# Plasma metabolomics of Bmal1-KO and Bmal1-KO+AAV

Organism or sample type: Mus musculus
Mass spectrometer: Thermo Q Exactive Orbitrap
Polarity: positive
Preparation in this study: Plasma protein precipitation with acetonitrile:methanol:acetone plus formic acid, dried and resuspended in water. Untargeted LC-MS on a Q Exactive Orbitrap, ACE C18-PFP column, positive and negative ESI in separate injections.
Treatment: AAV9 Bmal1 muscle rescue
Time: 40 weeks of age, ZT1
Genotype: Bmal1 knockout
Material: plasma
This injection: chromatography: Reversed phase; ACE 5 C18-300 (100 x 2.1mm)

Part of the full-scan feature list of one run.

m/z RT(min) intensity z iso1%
200.972 2.56 1.6e5 - -
165.035 2.56 1.6e5 2 15
146.117 2.56 1.7e5 - -
88.024 2.57 6.0e5 - -
126.055 2.57 2.1e5 - -
130.017 2.57 1.1e5 - -
159.969 2.58 9.0e5 1 3
176.972 2.58 3.0e5 - -
153.091 2.58 1.6e5 1 12
129.066 2.58 2.3e5 - -
147.076 2.58 1.9e5 - -
162.967 2.58 1.4e5 - -
243.028 2.58 1.3e5 - -
171.992 2.58 1.2e5 - -
99.531 2.59 4.0e5 - -
206.044 2.59 2.3e5 2 17
157.083 2.59 1.5e5 - -
185.055 2.59 1.4e5 - -
207.037 2.59 1.4e5 1 15
204.097 2.59 5.3e5 1 8
113.071 2.59 4.6e5 1 11
131.082 2.59 4.3e5 - -
149.023 2.59 1.5e5 - -
159.076 2.60 1.0e6 1 6
141.066 2.60 6.3e5 1 6
395.117 2.60 5.7e5 1 15
373.134 2.60 3.7e5 1 16
131.023 2.60 2.6e5 - -
285.987 2.60 1.4e5 - -
142.531 2.60 3.7e5 - -
95.153 2.60 1.3e5 - -
225.027 2.61 4.6e5 - -
203.139 2.61 2.4e5 1 10
328.228 2.61 1.9e5 - -
105.004 2.61 1.3e5 - -
417.098 2.61 1.1e5 - -
299.193 2.62 2.0e5 - -
140.151 2.62 4.2e5 - -
75.031 2.62 1.8e5 - -
182.115 2.63 6.3e5 - -
95.153 2.63 4.5e5 - -
164.146 2.63 4.1e5 - -
198.089 2.63 1.9e5 - -
143.162 2.63 2.2e5 - -
439.079 2.63 1.7e5 - -
73.029 2.63 1.6e5 - -
89.060 2.64 2.1e5 - -
231.034 2.64 1.7e5 - -
87.103 2.64 2.0e5 - -
432.236 2.64 1.7e5 - -
87.094 2.64 3.7e5 - -
263.196 2.65 3.4e5 - -
83.061 2.65 2.6e5 - -
109.101 2.65 2.0e5 - -
129.128 2.65 2.0e5 - -
216.054 2.65 1.7e5 - -
137.118 2.65 7.7e5 - -
115.112 2.65 2.2e5 - -
123.117 2.65 2.0e5 - -
75.032 2.65 2.8e5 - -
90.110 2.65 1.6e5 - -
137.132 2.65 1.5e5 - -
73.029 2.66 2.1e5 - -
160.104 2.66 3.4e5 - -
285.178 2.66 2.7e5 - -
88.103 2.66 1.4e5 - -
170.058 2.66 2.8e5 - -
202.118 2.66 1.4e5 - -
136.021 2.66 1.4e5 - -
102.092 2.67 1.6e5 - -
99.081 2.67 3.5e5 - -
75.044 2.67 1.3e5 - -
153.090 2.67 1.3e5 - -
139.003 2.67 1.4e5 - -
125.060 2.68 1.5e5 - -
133.145 2.68 1.5e5 - -
137.059 2.68 1.4e5 - -
71.050 2.68 1.3e5 - -
169.096 2.69 1.3e5 - -
132.034 2.69 1.1e5 - -
139.963 2.69 1.5e5 - -
70.013 2.70 1.9e5 - -
135.080 2.70 1.1e5 - -
213.037 2.70 1.7e5 - -
191.054 2.70 2.1e5 - -
81.521 2.70 1.0e5 - -
176.065 2.71 8.3e5 - -
132.144 2.71 6.5e5 - -
116.070 2.71 5.3e5 - -
83.022 2.71 4.9e5 - -
97.029 2.71 4.3e5 - -
90.055 2.71 2.8e5 - -
192.039 2.71 2.3e5 - -
145.049 2.71 2.3e5 - -
130.086 2.71 2.3e5 - -
72.081 2.71 1.3e5 - -
86.119 2.71 1.1e5 - -
257.146 2.73 3.3e5 - -
132.141 2.73 5.4e5 - -
166.072 2.80 6.0e5 1 6
288.154 2.80 3.8e5 1 14
211.998 2.81 1.3e5 - -
132.042 2.81 1.1e5 - -
190.016 2.81 8.2e5 1 6
110.060 2.81 7.4e5 1 7
187.071 2.86 9.0e5 1 7
209.053 2.86 3.2e5 1 7
255.133 2.87 1.2e5 - -
128.019 2.88 8.3e5 - -
273.107 2.88 1.3e5 - -
276.143 2.90 2.4e5 1 12
144.102 2.91 3.9e5 1 7
162.967 2.92 1.6e5 - -
129.020 2.93 1.2e5 - -
143.118 2.96 3.6e5 1 8
126.091 2.96 1.4e5 - -
229.087 3.02 2.1e5 2 22
246.080 3.04 3.1e5 - -
133.049 3.04 4.8e5 1 6
264.050 3.04 2.1e5 2 25
224.100 3.04 1.1e5 - -
171.534 3.05 6.4e5 2 13
283.032 3.05 2.4e5 1 10
511.127 3.05 1.5e5 1 21
345.000 3.05 1.3e5 - -
343.992 3.05 1.6e5 - -
329.028 3.05 1.2e5 1 17
115.039 3.05 2.9e5 1 7
258.108 3.07 1.2e5 - -
168.113 3.10 1.8e5 - -
322.106 3.10 1.5e5 1 12
309.057 3.14 3.1e5 1 14
304.102 3.15 2.0e5 1 13
288.155 3.16 7.5e5 - -
182.985 3.16 4.8e5 - -
159.028 3.16 1.3e5 - -
251.055 3.16 1.1e5 1 15
146.117 3.17 1.3e5 - -
286.139 3.19 1.1e5 - -
295.157 3.19 2.3e5 - -
191.102 3.20 1.5e5 - -
276.143 3.21 3.8e5 - -
140.034 3.21 1.0e6 1 7
202.118 3.21 2.2e5 - -
132.044 3.22 1.3e5 - -
127.039 3.22 3.0e5 1 6
185.042 3.22 2.5e5 - -
129.066 3.23 2.6e5 - -
188.055 3.24 1.2e5 - -
151.039 3.25 1.6e5 - -
240.108 3.31 3.3e5 1 12
145.049 3.32 2.4e5 1 8
162.058 3.35 2.2e5 - -
129.052 3.39 1.1e5 - -
225.086 3.39 1.2e5 - -
185.092 3.42 1.1e5 - -
105.003 3.46 2.0e5 - -
153.052 3.46 1.7e5 - -
97.008 3.46 1.6e5 - -
181.035 3.47 1.2e5 - -
238.093 3.49 1.2e5 - -
167.070 3.52 1.6e5 - -
148.039 3.52 1.6e5 - -
257.146 3.54 2.6e5 1 10
127.050 3.54 1.7e5 - -
344.133 3.54 2.6e5 1 18
200.972 3.54 1.8e5 - -
163.940 3.56 1.1e5 - -
139.982 3.57 3.1e5 - -
144.956 3.57 1.7e5 - -
70.013 3.57 1.6e5 - -
163.111 3.57 2.7e5 - -
184.985 3.58 3.3e5 - -
169.122 3.58 1.4e5 - -
77.039 3.58 1.3e5 - -
109.065 3.58 1.1e5 - -
70.013 3.58 1.9e5 - -
125.069 3.58 1.3e5 - -
210.083 3.58 5.8e5 - -
91.054 3.58 4.0e5 - -
129.064 3.58 2.4e5 - -
107.049 3.59 8.9e5 - -
121.065 3.59 4.5e5 - -
129.054 3.59 1.2e5 - -
363.154 3.59 4.5e5 - -
187.097 3.59 2.6e5 - -
196.057 3.59 2.0e5 - -
226.044 3.59 1.6e5 - -
185.088 3.59 1.1e5 - -
145.954 3.59 1.1e5 - -
110.009 3.60 4.3e5 - -
385.135 3.60 2.4e5 1 23
143.959 3.60 2.9e5 - -
118.065 3.60 1.1e5 - -
266.033 3.60 1.4e5 - -
163.965 3.60 1.2e5 - -
106.992 3.61 1.9e5 - -
151.111 3.61 1.5e5 - -
77.039 3.61 1.2e5 - -
139.039 3.61 1.1e5 - -
